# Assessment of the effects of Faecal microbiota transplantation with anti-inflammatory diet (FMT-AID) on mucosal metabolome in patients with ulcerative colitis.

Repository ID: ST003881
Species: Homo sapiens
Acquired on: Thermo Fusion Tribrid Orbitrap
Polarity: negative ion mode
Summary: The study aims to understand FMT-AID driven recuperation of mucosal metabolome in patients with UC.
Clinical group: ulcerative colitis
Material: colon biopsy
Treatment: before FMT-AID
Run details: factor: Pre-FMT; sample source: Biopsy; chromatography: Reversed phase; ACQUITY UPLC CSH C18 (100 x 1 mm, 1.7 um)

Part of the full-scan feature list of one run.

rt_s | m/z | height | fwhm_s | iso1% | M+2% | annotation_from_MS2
5 | 91.004 | 5.4e6 | 14 | - | - |
5 | 89.024 | 1.6e6 | 7 | - | - |
7 | 75.009 | 8.7e5 | 7 | - | - |
10 | 91.003 | 5.2e6 | 5 | - | - |
10 | 89.024 | 1.6e6 | 19 | - | - |
17 | 91.003 | 5.2e6 | 18 | - | - |
17 | 173.926 | 1.4e5 | 20 | - | - |
21 | 91.004 | 5.3e6 | 7 | - | - |
24 | 116.928 | 1.8e6 | 11 | - | - |
24 | 75.009 | 7.5e5 | 21 | - | - |
24 | 117.928 | 2.1e5 | 23 | - | - |
26 | 115.921 | 2.3e5 | 20 | - | - |
26 | 100.933 | 2.1e5 | 20 | - | - |
26 | 144.923 | 1.9e5 | 20 | - | - |
30 | 174.956 | 1.7e6 | 30 | - | - |
30 | 288.937 | 1.0e6 | 5 | - | - |
30 | 130.983 | 5.6e5 | 9 | - | - |
30 | 386.939 | 3.5e5 | 5 | - | - |
30 | 402.917 | 3.4e5 | 5 | - | - |
30 | 304.914 | 1.3e5 | 7 | - | - |
31 | 158.978 | 5.3e6 | 9 | 3 | 14 |
31 | 91.004 | 4.2e6 | 9 | - | - |
31 | 159.979 | 6.6e5 | 9 | 13 | - |
31 | 227.967 | 2.0e5 | 7 | 18 | - |
31 | 132.923 | 1.6e5 | 9 | - | - |
33 | 226.966 | 1.8e6 | 7 | 3 | 13 |
33 | 294.953 | 9.2e5 | 7 | - | - |
33 | 362.941 | 8.3e5 | 7 | - | - |
33 | 378.915 | 6.5e5 | 5 | - | - |
33 | 310.927 | 3.4e5 | 7 | - | - |
33 | 296.951 | 1.3e5 | 5 | - | - |
35 | 112.985 | 1.4e7 | 9 | 2 | 1 |
35 | 248.961 | 3.9e6 | 7 | - | - |
35 | 264.935 | 2.9e6 | 7 | - | - |
35 | 180.973 | 1.9e6 | 7 | - | - |
35 | 316.948 | 1.7e6 | 7 | - | - |
35 | 280.908 | 1.1e6 | 5 | - | - |
35 | 142.996 | 2.1e5 | 7 | - | - |
37 | 241.092 | 5.2e5 | 5 | - | - |
37 | 130.958 | 2.2e5 | 7 | - | - |
39 | 225.062 | 1.7e7 | 7 | 8 | - |
39 | 173.104 | 1.2e6 | 7 | - | - | C6H13N4O2-
39 | 154.062 | 1.2e6 | 5 | - | - |
39 | 128.959 | 1.2e6 | 4 | - | - |
40 | 228.064 | 4.2e6 | 7 | 6 | - | C6H15NO6P-
40 | 140.012 | 4.2e6 | 5 | - | - |
40 | 118.051 | 3.6e6 | 5 | - | - | C4H9NO3 [M-H]-
40 | 214.049 | 3.0e6 | 7 | 6 | - |
40 | 179.056 | 2.0e6 | 7 | 6 | - |
40 | 131.046 | 1.6e6 | 7 | - | - |
40 | 325.125 | 1.4e6 | 5 | - | - | C11H21N2O9-
40 | 298.114 | 1.4e6 | 5 | - | - |
40 | 168.043 | 1.2e6 | 7 | - | - |
40 | 320.075 | 6.8e5 | 5 | - | - |
40 | 126.003 | 5.7e5 | 9 | - | - |
40 | 255.072 | 1.9e5 | 9 | - | - |
42 | 146.046 | 7.8e7 | 5 | 5 | 1 | C5H8NO4-
42 | 218.031 | 1.5e7 | 5 | 14 | 39 |
42 | 219.028 | 1.3e7 | 5 | - | - |
42 | 262.038 | 1.2e7 | 5 | - | - |
42 | 124.007 | 1.0e7 | 7 | - | - | C2H7NO3S [M-H]-
42 | 217.035 | 7.5e6 | 5 | - | - |
42 | 263.035 | 7.4e6 | 5 | - | - |
42 | 261.042 | 7.1e6 | 5 | - | - |
42 | 221.026 | 6.0e6 | 5 | - | - |
42 | 105.017 | 5.0e6 | 7 | 2 | 10 |
42 | 293.066 | 4.5e6 | 5 | 6 | - |
42 | 128.035 | 4.3e6 | 7 | - | - |
42 | 177.019 | 3.7e6 | 5 | - | - |
42 | 175.021 | 3.1e6 | 5 | - | - |
42 | 306.046 | 3.0e6 | 5 | - | - |
42 | 174.024 | 2.9e6 | 5 | - | - |
42 | 176.023 | 2.6e6 | 5 | - | - |
42 | 205.053 | 2.4e6 | 5 | - | - |
42 | 337.074 | 2.3e6 | 5 | - | - |
42 | 336.078 | 2.3e6 | 5 | - | - |
42 | 305.049 | 2.2e6 | 5 | - | - |
42 | 260.045 | 2.1e6 | 5 | - | - |
42 | 216.038 | 1.9e6 | 5 | - | - |
42 | 307.042 | 1.7e6 | 5 | - | - |
42 | 302.101 | 1.5e6 | 7 | - | - | C9H21NO8P-
42 | 380.085 | 1.5e6 | 5 | - | - |
42 | 172.042 | 1.1e6 | 5 | - | - |
42 | 150.026 | 1.1e6 | 5 | - | - |
42 | 249.060 | 1.1e6 | 5 | - | - |
42 | 173.028 | 9.8e5 | 5 | - | - |
42 | 249.022 | 9.1e5 | 7 | - | - |
42 | 304.053 | 8.8e5 | 5 | - | - |
42 | 248.025 | 8.3e5 | 5 | - | - |
42 | 335.081 | 8.3e5 | 5 | - | - |
42 | 202.079 | 6.8e5 | 9 | 20 | - |
42 | 204.055 | 6.1e5 | 7 | - | - |
42 | 133.033 | 6.0e5 | 7 | - | - |
42 | 319.063 | 5.9e5 | 5 | - | - |
42 | 260.056 | 5.3e5 | 5 | - | - |
42 | 318.066 | 5.1e5 | 5 | - | - |
42 | 248.063 | 5.0e5 | 5 | - | - |
42 | 192.035 | 4.6e5 | 5 | - | - |
42 | 259.060 | 4.3e5 | 5 | - | - |
42 | 203.016 | 4.2e5 | 9 | - | - |
42 | 202.019 | 4.2e5 | 5 | - | - |
42 | 362.073 | 4.0e5 | 5 | - | - |
42 | 131.014 | 3.9e5 | 5 | - | - |
42 | 259.050 | 3.6e5 | 5 | - | - |
42 | 130.017 | 2.9e5 | 5 | - | - |
42 | 363.070 | 2.8e5 | 5 | - | - |
42 | 189.019 | 2.7e5 | 5 | - | - |
42 | 149.024 | 2.6e5 | 5 | - | - |
42 | 247.029 | 2.5e5 | 5 | - | - |
42 | 161.045 | 2.2e5 | 9 | - | - |
42 | 242.080 | 2.1e5 | 9 | - | - |
42 | 113.024 | 2.1e5 | 9 | - | - |
42 | 423.093 | 1.9e5 | 9 | - | - |
42 | 119.035 | 1.9e5 | 9 | - | - |
42 | 145.031 | 1.9e5 | 7 | - | - |
42 | 115.004 | 1.7e5 | 7 | - | - |
42 | 101.024 | 1.5e5 | 14 | - | - |
42 | 143.035 | 1.5e5 | 9 | - | - |
42 | 173.538 | 1.3e5 | 9 | - | - |
42 | 275.055 | 1.3e5 | 7 | - | - |
44 | 146.049 | 5.2e6 | 7 | - | - |
44 | 146.042 | 4.9e6 | 7 | 6 | 11 |
44 | 146.051 | 3.9e6 | 7 | - | - |
44 | 105.017 | 3.2e6 | 7 | 4 | 16 |
44 | 91.003 | 1.9e6 | 12 | - | - |
44 | 218.034 | 1.4e6 | 7 | - | - |
44 | 146.027 | 9.5e5 | 7 | - | - |
44 | 146.064 | 9.3e5 | 7 | - | - |
44 | 160.936 | 8.9e5 | 9 | - | - |
44 | 174.089 | 8.3e5 | 7 | - | - |
44 | 146.026 | 8.0e5 | 5 | - | - |
44 | 285.019 | 7.6e5 | 7 | - | - |
44 | 259.013 | 5.9e5 | 5 | - | - |
44 | 289.115 | 5.0e5 | 7 | - | - |
44 | 139.980 | 4.4e5 | 5 | - | - |
44 | 96.960 | 3.4e5 | 7 | - | - |
44 | 280.036 | 3.3e5 | 7 | - | - |
44 | 80.974 | 2.2e5 | 11 | - | - |
44 | 122.966 | 2.2e5 | 7 | - | - |
44 | 131.083 | 2.1e5 | 9 | - | - |
44 | 221.984 | 2.1e5 | 7 | - | - |
44 | 159.939 | 2.1e5 | 9 | - | - |
44 | 284.023 | 1.8e5 | 5 | - | - |
44 | 237.989 | 1.7e5 | 7 | - | - |
46 | 96.969 | 5.9e6 | 5 | - | - | H2O4P-
46 | 215.033 | 5.1e6 | 7 | - | - | C5H12O7P-
46 | 217.030 | 1.6e6 | 7 | - | - |
46 | 140.994 | 1.4e6 | 5 | - | - |
46 | 195.051 | 1.4e6 | 9 | - | - |
46 | 140.976 | 1.2e6 | 5 | - | - |
46 | 244.023 | 9.3e5 | 7 | - | - | C5H11NO8P-
46 | 277.033 | 8.2e5 | 7 | - | - |
46 | 139.998 | 6.7e5 | 5 | - | - |
46 | 193.035 | 4.3e5 | 9 | - | - |
46 | 245.043 | 3.3e5 | 25 | - | - |
46 | 165.041 | 3.0e5 | 11 | - | - |
46 | 124.981 | 2.9e5 | 7 | - | - |
46 | 354.072 | 2.4e5 | 9 | - | - |
46 | 217.017 | 2.1e5 | 7 | - | - |
46 | 221.047 | 2.0e5 | 7 | - | - |
46 | 272.066 | 1.8e5 | 9 | - | - |
46 | 175.042 | 1.6e5 | 7 | - | - |
46 | 204.942 | 1.3e5 | 9 | - | - |
47 | 91.004 | 3.6e6 | 12 | - | - |
47 | 377.086 | 1.3e6 | 5 | 14 | 32 |
47 | 256.060 | 1.2e6 | 7 | 7 | 32 | C8H15ClNO6-
47 | 88.040 | 6.9e5 | 11 | - | - |
47 | 439.086 | 6.6e5 | 7 | 14 | - | C12H24O15P-
47 | 185.022 | 6.1e5 | 5 | - | - |
47 | 166.039 | 4.8e5 | 5 | - | - |
47 | 135.030 | 4.3e5 | 12 | - | - |
47 | 387.115 | 3.6e5 | 11 | 15 | - |
47 | 203.067 | 2.3e5 | 5 | - | - |
47 | 260.089 | 1.6e5 | 5 | - | - |
47 | 266.088 | 1.2e5 | 5 | - | - |
47 | 299.105 | 1.1e5 | 9 | - | - |
49 | 197.808 | 1.3e7 | 7 | 2 | 48 |
49 | 195.811 | 1.0e7 | 7 | - | - |
49 | 132.946 | 1.4e6 | 7 | - | - |
49 | 201.802 | 1.3e6 | 7 | - | - |
49 | 193.816 | 6.2e5 | 7 | - | - |
49 | 160.842 | 5.1e5 | 7 | - | - |
49 | 162.839 | 4.7e5 | 7 | - | - |
49 | 267.072 | 3.9e5 | 12 | 10 | - |
49 | 96.960 | 3.5e5 | 9 | - | - |
49 | 318.060 | 2.6e5 | 7 | - | - |
49 | 201.035 | 2.2e5 | 5 | - | - |
49 | 196.811 | 2.1e5 | 5 | - | - |
49 | 209.067 | 1.6e5 | 12 | - | - |
49 | 164.836 | 1.4e5 | 7 | - | - |
49 | 172.843 | 1.1e5 | 5 | - | - |
49 | 203.799 | 1.0e5 | 5 | - | - |
51 | 171.043 | 5.0e6 | 9 | 6 | 34 |
51 | 181.072 | 1.1e6 | 9 | - | - |
51 | 147.030 | 8.5e5 | 18 | 6 | - | C5H7O5-
51 | 425.081 | 8.1e5 | 5 | 13 | 8 |
51 | 129.019 | 5.9e5 | 18 | 5 | - | C5H5O4-
51 | 539.139 | 3.6e5 | 7 | 19 | 30 |
51 | 523.058 | 3.5e5 | 5 | - | - |
51 | 601.139 | 3.5e5 | 9 | 21 | - |
51 | 202.996 | 2.8e5 | 9 | - | - |
51 | 132.013 | 2.6e5 | 14 | - | - |
51 | 365.049 | 1.0e5 | 9 | - | - |
51 | 149.045 | 1.0e5 | 11 | - | - |
53 | 96.970 | 7.9e6 | 12 | - | - | H2O4P-
53 | 259.023 | 5.9e6 | 28 | 7 | - |
53 | 191.020 | 1.3e6 | 18 | 7 | 1 | C6H7O7-
53 | 78.959 | 1.0e6 | 30 | - | - |
53 | 308.099 | 1.0e6 | 16 | 11 | - | C11H18NO9-
53 | 209.030 | 6.3e5 | 16 | 6 | - | C6H9O8-
53 | 142.975 | 6.2e5 | 21 | - | - |
53 | 289.033 | 4.7e5 | 26 | 9 | - |
53 | 288.997 | 4.0e5 | 11 | 7 | - | C6H10O11P-
53 | 307.007 | 3.8e5 | 11 | 6 | - | C6H12O12P-
53 | 387.010 | 1.9e5 | 16 | 9 | - |
53 | 333.059 | 1.8e5 | 25 | - | - |
53 | 291.012 | 1.1e5 | 11 | - | - |
54 | 194.947 | 5.7e6 | 16 | - | - |
54 | 357.000 | 2.7e6 | 16 | 6 | 2 | C6H15O13P2-
54 | 176.936 | 2.1e6 | 16 | - | - |
54 | 132.946 | 1.8e6 | 19 | - | - |
54 | 292.924 | 1.7e6 | 12 | - | - |
54 | 134.895 | 1.7e6 | 14 | - | - |
54 | 454.976 | 4.0e5 | 12 | 7 | 3 |
54 | 406.076 | 3.9e5 | 14 | - | - | C11H21NO13P-
54 | 180.900 | 2.8e5 | 12 | - | - |
54 | 124.991 | 2.7e5 | 14 | - | - |
54 | 519.053 | 2.4e5 | 14 | 14 | - |
54 | 412.882 | 1.8e5 | 12 | - | - |
54 | 115.921 | 1.7e5 | 14 | - | - |
54 | 100.933 | 1.6e5 | 14 | - | - |
54 | 144.923 | 1.4e5 | 14 | - | - |
54 | 390.900 | 1.2e5 | 12 | - | - |
54 | 162.957 | 1.1e5 | 12 | - | - |
56 | 96.970 | 7.1e6 | 7 | - | - | H2O4P-
56 | 178.952 | 1.0e6 | 21 | - | - |
56 | 134.943 | 6.1e5 | 25 | - | - |
56 | 196.895 | 5.9e5 | 12 | - | - |
56 | 229.012 | 4.2e5 | 34 | - | - | C5H10O8P-
56 | 276.929 | 3.1e5 | 14 | - | - |
56 | 194.938 | 2.5e5 | 12 | - | - |
56 | 314.906 | 2.5e5 | 14 | - | - |
56 | 160.941 | 2.4e5 | 23 | - | - |
56 | 216.929 | 2.2e5 | 41 | - | - |
56 | 326.989 | 1.9e5 | 18 | - | - |
56 | 341.005 | 1.7e5 | 25 | 8 | - |
56 | 398.026 | 1.3e5 | 21 | - | - |
58 | 134.895 | 1.6e6 | 7 | - | - |
58 | 136.892 | 5.2e5 | 14 | - | - |
58 | 135.895 | 1.8e5 | 14 | - | - |
60 | 230.991 | 5.8e5 | 7 | - | - | C4H8O9P-
60 | 275.022 | 5.2e5 | 5 | - | - |
60 | 297.015 | 2.5e5 | 37 | 6 | - |
60 | 116.951 | 1.6e5 | 26 | - | - |
60 | 257.811 | 1.5e5 | 41 | - | - |
60 | 259.808 | 1.4e5 | 39 | - | - |
60 | 274.025 | 1.2e5 | 7 | - | - |
62 | 133.014 | 1.3e7 | 7 | 4 | 1 |
62 | 115.004 | 8.0e5 | 9 | 4 | - |
62 | 393.044 | 3.2e5 | 7 | 13 | - | C10H18O14P-
62 | 252.973 | 1.8e5 | 7 | - | - |
62 | 257.879 | 1.3e5 | 12 | - | - |
62 | 177.040 | 1.2e5 | 9 | - | - |
63 | 80.975 | 3.1e6 | 9 | - | - |
63 | 91.004 | 3.0e6 | 14 | - | - |
63 | 167.021 | 2.0e6 | 5 | 5 | - | Uric acid, C5H4N4O3 [M-H]-
63 | 322.045 | 7.2e5 | 7 | - | - |
63 | 171.008 | 7.0e5 | 5 | - | - |
63 | 275.089 | 4.5e5 | 11 | - | - | C10H15N2O7-
63 | 183.016 | 4.0e5 | 9 | 5 | - | C5H3N4O4-
63 | 231.032 | 3.9e5 | 7 | - | - |
63 | 146.046 | 3.3e5 | 7 | - | - |
63 | 264.998 | 2.9e5 | 5 | - | - |
63 | 420.022 | 2.2e5 | 7 | - | - |
63 | 301.043 | 2.2e5 | 5 | - | - |
63 | 306.077 | 1.1e5 | 5 | - | - |
63 | 230.036 | 1.0e5 | 7 | - | - |
65 | 133.014 | 6.5e6 | 7 | 8 | 2 |
65 | 111.020 | 6.8e5 | 9 | - | - |
65 | 300.049 | 3.7e5 | 33 | 10 | - |
65 | 110.985 | 1.7e5 | 35 | - | - |
65 | 350.110 | 1.7e5 | 7 | - | - |
65 | 115.021 | 1.3e5 | 28 | - | - |
65 | 128.035 | 1.0e5 | 9 | - | - |
67 | 151.026 | 2.3e6 | 12 | 5 | - |
67 | 82.972 | 5.4e5 | 37 | - | - |
67 | 243.813 | 2.1e5 | 34 | - | - |
67 | 241.816 | 2.0e5 | 35 | - | - |
69 | 89.024 | 7.0e6 | 11 | 3 | - |
69 | 96.970 | 3.5e6 | 7 | - | - | H2O4P-
69 | 80.975 | 2.8e6 | 19 | - | - |
69 | 249.003 | 2.8e5 | 9 | - | - |
69 | 171.008 | 2.1e5 | 7 | - | - |
72 | 279.039 | 2.5e6 | 16 | 10 | 33 |
72 | 341.039 | 7.6e5 | 16 | 9 | 2 |
72 | 197.022 | 2.7e5 | 42 | 6 | - |
72 | 325.045 | 1.7e5 | 12 | 9 | - |
72 | 156.925 | 1.1e5 | 44 | - | - |
74 | 243.062 | 3.4e5 | 20 | 10 | - |
74 | 289.068 | 3.1e5 | 20 | 11 | - |
74 | 215.886 | 2.3e5 | 34 | 4 | 15 |
74 | 153.869 | 2.1e5 | 48 | - | - |
74 | 155.866 | 1.3e5 | 27 | - | - |
76 | 89.024 | 5.1e6 | 14 | - | - |
76 | 199.038 | 1.4e6 | 44 | 6 | 1 |
81 | 96.969 | 3.6e6 | 16 | - | - | H2O4P-
81 | 187.001 | 3.4e5 | 28 | 3 | - | C3H8O7P-
83 | 154.928 | 3.4e5 | 44 | - | - |
85 | 89.024 | 4.2e6 | 7 | - | - |
88 | 89.024 | 5.6e6 | 18 | - | - | C3H5O3-
90 | 91.004 | 3.5e6 | 21 | - | - |
90 | 213.889 | 3.6e5 | 34 | 4 | - |
90 | 146.983 | 1.8e5 | 25 | - | - |
90 | 316.981 | 1.0e5 | 42 | - | - |
92 | 174.041 | 2.7e5 | 14 | 6 | - |
93 | 91.004 | 3.7e6 | 5 | - | - |
93 | 322.045 | 1.7e5 | 16 | 10 | - |
97 | 80.975 | 1.5e6 | 25 | - | - |
97 | 116.928 | 8.7e5 | 7 | - | - |
100 | 193.816 | 2.7e5 | 53 | - | - |
100 | 441.682 | 1.4e5 | 18 | - | - |
100 | 196.811 | 1.0e5 | 53 | - | - |
102 | 197.808 | 5.6e6 | 28 | - | - |
102 | 195.811 | 4.6e6 | 53 | - | - |
102 | 199.805 | 2.7e6 | 53 | 2 | 22 |
102 | 92.928 | 2.1e5 | 23 | - | - |
102 | 94.925 | 1.4e5 | 23 | - | - |
102 | 154.898 | 1.4e5 | 20 | - | - |
102 | 198.808 | 1.3e5 | 51 | 14 | 48 |
102 | 439.684 | 1.3e5 | 18 | - | - |
104 | 167.021 | 4.1e5 | 12 | 4 | - |
106 | 89.024 | 1.8e6 | 7 | - | - |
106 | 102.957 | 1.2e5 | 32 | - | - |
108 | 164.927 | 1.7e5 | 28 | - | - |
109 | 128.035 | 8.3e5 | 7 | - | - |
109 | 171.008 | 2.2e5 | 11 | - | - |
111 | 135.031 | 2.3e6 | 16 | 5 | - | C5H3N4O-
111 | 116.928 | 1.0e6 | 21 | - | - |
111 | 205.840 | 6.1e5 | 28 | 2 | 98 |
111 | 209.834 | 1.9e5 | 27 | - | - |
111 | 225.897 | 1.2e5 | 32 | - | - |
113 | 221.852 | 3.9e5 | 11 | 26 | 99 |
113 | 225.846 | 1.2e5 | 11 | - | - |
115 | 91.004 | 4.2e6 | 23 | - | - |
115 | 151.026 | 7.8e5 | 18 | - | - | C5H3N4O2-
115 | 257.819 | 4.6e5 | 11 | - | - |
115 | 255.822 | 4.6e5 | 11 | - | - |
115 | 215.869 | 1.8e5 | 28 | - | - |
115 | 259.816 | 1.6e5 | 11 | - | - |
115 | 218.817 | 1.6e5 | 9 | - | - |
115 | 185.994 | 1.6e5 | 11 | - | - |
115 | 288.877 | 1.6e5 | 9 | - | - |
115 | 220.814 | 1.6e5 | 9 | - | - |
115 | 290.874 | 1.5e5 | 11 | - | - |
115 | 217.866 | 1.1e5 | 28 | - | - |
116 | 128.035 | 3.3e6 | 12 | 5 | 1 | C5H6NO3-
116 | 202.072 | 1.6e5 | 18 | 9 | - |
118 | 196.023 | 1.8e5 | 16 | 6 | - |
118 | 214.988 | 1.1e5 | 16 | - | - |
120 | 91.004 | 4.6e6 | 7 | - | - |
120 | 89.024 | 1.8e6 | 18 | - | - |
122 | 117.019 | 7.6e5 | 7 | - | - |
122 | 115.004 | 6.8e5 | 7 | - | - |
124 | 112.985 | 6.5e5 | 14 | - | - |
125 | 75.009 | 7.5e5 | 57 | - | - |
125 | 87.009 | 2.6e5 | 454 | - | - |
127 | 151.026 | 1.8e6 | 12 | - | - |
127 | 225.017 | 3.5e5 | 16 | 6 | - |
129 | 91.003 | 4.8e6 | 20 | - | - |
129 | 89.024 | 1.9e6 | 11 | - | - |
129 | 116.928 | 1.1e6 | 9 | - | - |
131 | 182.991 | 1.4e5 | 28 | 7 | - |
132 | 116.928 | 1.1e6 | 28 | - | - |
132 | 115.004 | 1.1e6 | 23 | 5 | 1 |
132 | 117.019 | 1.1e6 | 11 | 4 | - |
138 | 219.014 | 1.5e5 | 16 | 6 | - |
138 | 214.022 | 1.2e5 | 20 | - | - | C5H4N5O5-
140 | 151.026 | 3.6e6 | 14 | 5 | - |
141 | 116.928 | 1.1e6 | 9 | - | - |
143 | 112.986 | 6.9e5 | 9 | - | - |
145 | 91.003 | 4.9e6 | 11 | - | - |
145 | 116.928 | 1.1e6 | 12 | - | - |
147 | 350.109 | 4.3e5 | 57 | 15 | - | C13H20NO10-
147 | 248.054 | 1.5e5 | 14 | 11 | - | C10H11NNaO5-
147 | 175.025 | 1.2e5 | 12 | 7 | - |
148 | 91.004 | 5.0e6 | 5 | - | - |
150 | 130.051 | 2.9e5 | 16 | 5 | - | C5H8NO3-
154 | 91.004 | 5.0e6 | 7 | - | - |
154 | 306.058 | 9.3e5 | 25 | 9 | 2 |
155 | 289.068 | 3.5e6 | 16 | 11 | 1 |
155 | 243.062 | 2.8e6 | 16 | 10 | 1 |
155 | 279.039 | 6.1e5 | 19 | 10 | - |
155 | 302.045 | 5.0e5 | 21 | 11 | 5 | C10H12N3O6S-
155 | 311.050 | 2.7e5 | 18 | 11 | - |
161 | 89.024 | 1.9e6 | 35 | - | - |
161 | 112.985 | 9.1e5 | 30 | - | - |
164 | 91.003 | 5.1e6 | 14 | - | - |
164 | 75.009 | 7.1e5 | 11 | - | - |
168 | 75.009 | 8.3e5 | 9 | - | - |
170 | 116.928 | 1.1e6 | 7 | - | - |
